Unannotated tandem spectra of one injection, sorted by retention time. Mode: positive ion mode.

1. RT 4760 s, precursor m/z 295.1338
123.0689:9 179.0653:16 221.2109:9 235.0854:33 237.1158:31 249.2908:9 253.1314:14 259.2924:12 277.1803:100 278.2500:19

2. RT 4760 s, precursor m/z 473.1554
103.0750:4 104.9920:5 116.9673:17 195.0353:100 237.0816:21 296.9411:7 305.0928:16 361.1554:53 386.8537:5 417.2169:62

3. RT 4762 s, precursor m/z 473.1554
195.0601:7 237.0360:100 391.1573:7 399.2338:6 413.2487:15 415.3720:9 417.2289:69 454.5276:7 455.3835:25 456.3706:7

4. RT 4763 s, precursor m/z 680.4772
595.2462:39 620.3954:38 622.5093:27 623.2356:24 624.4104:70 636.7589:19 645.4952:18 661.9677:38 662.6373:100 663.5644:90

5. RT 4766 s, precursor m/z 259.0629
156.9181:48 173.9626:18 185.1131:20 198.1377:19 199.0893:34 201.1378:17 217.0818:100 224.0797:20 241.1028:93 242.1537:29

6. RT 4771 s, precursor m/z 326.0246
98.9837:12 153.0693:3 223.9939:37 224.9780:57 233.0355:5 249.9732:17 266.0047:13 266.9852:100 267.0085:26 267.9921:9

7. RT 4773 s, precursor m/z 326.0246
183.0043:8 197.1010:13 245.0812:10 250.9337:47 266.1313:7 267.0383:100 281.2288:7 285.1977:9 309.2224:34 310.1866:8

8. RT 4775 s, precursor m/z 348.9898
261.1251:20 267.0490:18 289.1352:28 291.1180:17 305.2997:14 313.1835:14 330.3067:16 331.2091:100 332.1925:19 340.7292:14

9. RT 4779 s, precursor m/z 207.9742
110.0582:32 148.1191:21 165.0548:88 166.1007:65 167.0039:30 180.1810:58 189.0891:59 190.1221:97 191.0840:100 192.1432:30

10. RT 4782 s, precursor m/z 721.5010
636.2241:21 637.2592:29 639.3851:29 647.5623:18 660.8566:17 661.6295:52 662.4385:14 663.4656:51 703.7284:100 704.7656:25

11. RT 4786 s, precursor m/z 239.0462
116.9674:87 117.9707:39 137.9998:88 161.9997:41 179.0262:71 180.9942:54 182.1530:17 195.0353:44 196.0387:100 197.0399:61

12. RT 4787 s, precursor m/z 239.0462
133.0449:5 178.9717:100 182.0567:8 193.0653:5 194.9813:22 195.9827:44 196.9945:35 203.1361:5 221.1429:35 222.2408:8

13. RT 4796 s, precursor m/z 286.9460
104.9917:100 177.0667:16 204.8604:3 204.9570:2 222.8739:3

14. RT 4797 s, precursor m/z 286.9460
104.9253:100 177.0350:14 205.0448:13 226.9945:21 228.9713:28 244.0421:10 245.0783:15 268.1653:8 269.1173:43 270.1588:8

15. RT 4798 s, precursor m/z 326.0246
222.9932:4 223.9773:7 224.9779:34 265.0040:2 266.0049:41 266.9882:100

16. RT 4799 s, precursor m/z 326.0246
194.1181:6 263.2842:5 265.0359:12 265.9749:100 266.9759:31 268.0643:5 284.1309:7 307.2344:25 308.2265:39 309.1847:11

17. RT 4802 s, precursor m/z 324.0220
178.9994:17 180.0138:18 238.9937:21 264.1065:86 264.9771:69 266.0905:34 282.0095:20 305.2227:76 306.2731:100 307.2000:31

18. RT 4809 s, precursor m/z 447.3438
85.0193:28 99.0428:23 141.0772:78 148.9694:9 287.8965:3 289.1105:100 307.1885:41 389.1953:3 429.3819:8 431.1773:2

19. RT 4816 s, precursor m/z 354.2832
103.0076:100 175.1089:56 267.2542:4 272.0880:3 294.1522:6 295.1398:4 296.2487:3 312.2043:3 336.2462:20 337.2173:35

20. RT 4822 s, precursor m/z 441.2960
309.2669:5 315.2037:8 353.0888:6 359.0834:6 367.1042:6 381.1516:14 383.2358:11 423.2909:22 424.3100:6 441.2953:100

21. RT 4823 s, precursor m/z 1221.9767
1012.3893:18 1044.4974:17 1137.2932:16 1162.0626:18 1179.0950:18 1186.1215:27 1191.7368:27 1203.6342:20 1204.3960:100 1216.4850:18

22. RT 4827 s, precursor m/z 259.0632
156.8977:39 177.0746:12 185.2241:15 199.0760:25 201.0287:14 214.9987:14 217.0025:100 240.0233:26 241.1128:85 242.0670:38

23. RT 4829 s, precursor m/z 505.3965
417.4018:8 423.1188:10 445.2900:35 447.1987:14 461.2367:7 469.1578:9 487.4007:100 488.4406:22 496.8041:26 497.4821:7

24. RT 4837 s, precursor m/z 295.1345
178.9727:20 181.0987:7 207.1537:13 235.1343:30 237.1595:37 249.1199:10 253.1613:16 259.1965:12 277.1819:100 278.1934:14

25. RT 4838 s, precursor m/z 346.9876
187.0324:10 262.0455:17 265.1270:13 287.0749:43 289.2122:23 290.2992:10 304.9507:14 311.3672:12 328.3717:15 329.2911:100

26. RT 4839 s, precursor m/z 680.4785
574.1688:15 595.3889:34 620.5847:52 621.6315:32 622.4807:39 623.2213:29 624.4003:39 661.8324:46 662.5724:100 663.4957:83

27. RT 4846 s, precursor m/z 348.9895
187.0244:11 233.1679:10 266.9863:21 289.1540:31 291.0800:14 303.3353:11 330.3228:22 331.3622:100 332.3604:23 340.1684:12

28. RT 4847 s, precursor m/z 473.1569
103.0748:10 104.9917:12 116.9667:6 181.0819:6 195.0352:72 237.0818:47 296.9414:7 361.1562:38 399.2024:6 417.2169:100

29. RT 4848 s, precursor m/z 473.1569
195.0961:6 236.9983:100 385.2809:6 399.2196:5 413.2286:16 415.0648:14 417.2580:77 454.3763:7 455.3465:28 456.1319:13

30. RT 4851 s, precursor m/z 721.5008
533.5097:12 636.1516:24 639.2526:14 661.4846:50 662.6352:21 663.3554:19 685.5745:12 703.4966:100 704.5184:46 705.4395:11

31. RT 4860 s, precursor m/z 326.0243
98.9835:13 183.0227:3 223.9939:30 224.9778:55 233.0351:4 249.9730:15 266.0047:12 266.9852:100 267.0085:25 267.9917:7

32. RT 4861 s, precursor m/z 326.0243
197.1158:10 245.0890:7 251.0194:31 253.2563:10 266.2420:7 267.0013:100 285.1785:7 308.3033:10 309.2537:34 310.2778:7

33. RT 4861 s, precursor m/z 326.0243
222.9933:3 223.9775:4 224.9780:19 265.0036:3 266.0049:45 266.9883:100

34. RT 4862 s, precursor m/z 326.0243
263.1855:6 265.0985:11 266.0042:100 267.0235:33 268.1077:7 280.3461:5 289.3285:6 307.3710:26 308.2750:36 309.2494:17

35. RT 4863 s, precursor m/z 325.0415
180.9195:13 193.0296:10 237.1057:9 264.9538:100 265.9601:23 267.1071:27 279.1528:9 283.2008:12 306.1868:22 307.1870:76

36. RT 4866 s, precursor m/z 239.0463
133.1396:6 178.9347:100 181.0130:5 182.1818:12 193.0708:7 195.0077:31 196.0187:85 197.0005:39 221.2019:42 222.2090:10

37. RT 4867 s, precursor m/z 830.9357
184.0727:1 830.9387:100

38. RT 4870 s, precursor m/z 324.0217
179.9501:14 238.9862:19 263.1533:16 263.9852:77 264.9836:78 266.0312:30 278.0805:15 305.2480:65 306.1665:100 307.2410:30

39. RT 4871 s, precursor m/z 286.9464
104.9917:100 160.9758:2 177.0667:17 205.0452:2

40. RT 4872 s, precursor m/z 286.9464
104.9306:100 137.1371:7 177.0836:7 205.0732:22 213.1333:12 227.1534:22 228.9214:24 245.1757:7 269.1727:46 270.1555:20

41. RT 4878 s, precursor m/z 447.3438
85.0223:26 99.0488:22 141.0497:82 148.9456:8 289.0808:100 307.1676:37 387.2397:3 389.2031:2 429.4005:7 431.2183:3

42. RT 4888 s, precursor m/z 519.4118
437.1454:17 445.3478:20 457.3284:14 459.2713:47 460.2793:13 461.2979:36 475.1702:11 483.3814:13 501.4395:100 502.3335:34

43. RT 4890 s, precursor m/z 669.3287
283.2316:40 295.2536:25 311.2797:28 584.2145:17 587.2284:16 609.3848:33 611.0112:100 612.0280:12 651.5483:49 652.4824:35

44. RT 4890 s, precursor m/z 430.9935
98.9835:100 104.9917:35 208.9523:17 210.9495:10 311.2937:37 312.2975:8 316.9250:4 343.0154:5 344.6740:3 364.8707:3

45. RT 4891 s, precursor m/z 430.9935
237.0606:20 311.3355:63 318.9144:56 320.9619:100 343.1805:25 348.9986:46 371.1217:33 373.2156:35 412.3788:29 413.3997:74

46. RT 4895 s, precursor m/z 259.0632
156.9738:50 199.1452:33 213.1312:12 215.1963:16 216.0418:13 217.0867:100 231.2100:17 240.2858:20 241.1947:67 242.1043:42

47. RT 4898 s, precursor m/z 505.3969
417.4179:10 420.1180:10 423.2394:9 445.2623:28 446.4773:9 447.3771:19 469.4408:11 487.4011:100 488.3478:23 497.1620:21

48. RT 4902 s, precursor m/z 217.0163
111.1337:8 115.0177:8 155.0854:41 156.1769:7 157.0240:100 173.0463:45 173.9545:8 175.0455:16 199.0631:36 199.9922:8

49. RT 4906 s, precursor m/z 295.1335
123.0819:14 179.0723:19 207.0587:10 221.1537:9 235.1164:25 237.1046:27 249.1278:10 259.1232:15 277.1684:100 278.2755:14

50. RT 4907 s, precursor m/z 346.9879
187.0309:24 209.0253:13 264.9092:12 285.2054:7 287.1265:38 289.1714:32 291.2190:7 305.1305:12 328.2908:18 329.2607:100

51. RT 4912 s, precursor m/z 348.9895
151.1549:9 186.9592:8 261.2573:10 266.9985:12 289.1808:23 291.1002:24 313.3746:16 330.3081:11 331.3077:100 332.2668:11

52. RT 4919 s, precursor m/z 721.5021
184.0388:23 636.3309:25 637.1420:37 639.3900:23 661.4838:75 663.5131:35 677.3909:32 702.6742:22 703.6082:100 704.5504:42

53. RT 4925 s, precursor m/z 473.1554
103.0748:8 116.9673:10 135.0640:5 195.0354:82 237.0822:46 296.9406:7 320.9648:7 355.8329:4 361.1554:35 417.2177:100

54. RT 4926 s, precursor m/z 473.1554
195.0100:10 237.0542:100 391.1086:5 413.1931:19 415.2997:11 417.2610:84 437.3890:6 454.4219:9 455.4736:30 456.4581:6

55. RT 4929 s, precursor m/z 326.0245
222.9933:3 223.9773:5 224.9780:19 265.0037:3 266.0049:46 266.9883:100

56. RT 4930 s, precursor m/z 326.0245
237.1627:7 265.0299:9 265.9417:100 267.0093:26 268.1654:6 284.1372:7 289.2333:5 307.2125:31 308.1660:35 309.1990:21

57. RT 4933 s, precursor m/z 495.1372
217.0176:2 259.0638:100 327.0770:12 383.1393:41 439.2014:70

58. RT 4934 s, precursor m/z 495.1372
259.0278:100 383.2812:5 413.0733:7 435.2468:10 436.2518:3 437.2374:7 439.2199:86 476.4830:8 477.4317:23 478.3849:3

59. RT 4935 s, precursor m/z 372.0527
287.0467:7 290.0153:5 290.9891:4 312.2577:4 313.9771:100 315.0565:9 330.1315:3 353.2892:5 354.2858:10 355.2664:7

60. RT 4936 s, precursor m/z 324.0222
222.9757:17 238.9993:4 264.0023:44 264.9861:100

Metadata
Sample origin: Homo sapiens
Acquired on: LTQ Orbitrap Velos
Preparation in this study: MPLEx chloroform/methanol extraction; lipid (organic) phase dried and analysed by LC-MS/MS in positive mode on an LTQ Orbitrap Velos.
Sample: time: 18 hours; method: lipidomics, positive mode; material: Calu-3 2B4 cells; treatment: MERS-CoV expressing RFP infection
Study: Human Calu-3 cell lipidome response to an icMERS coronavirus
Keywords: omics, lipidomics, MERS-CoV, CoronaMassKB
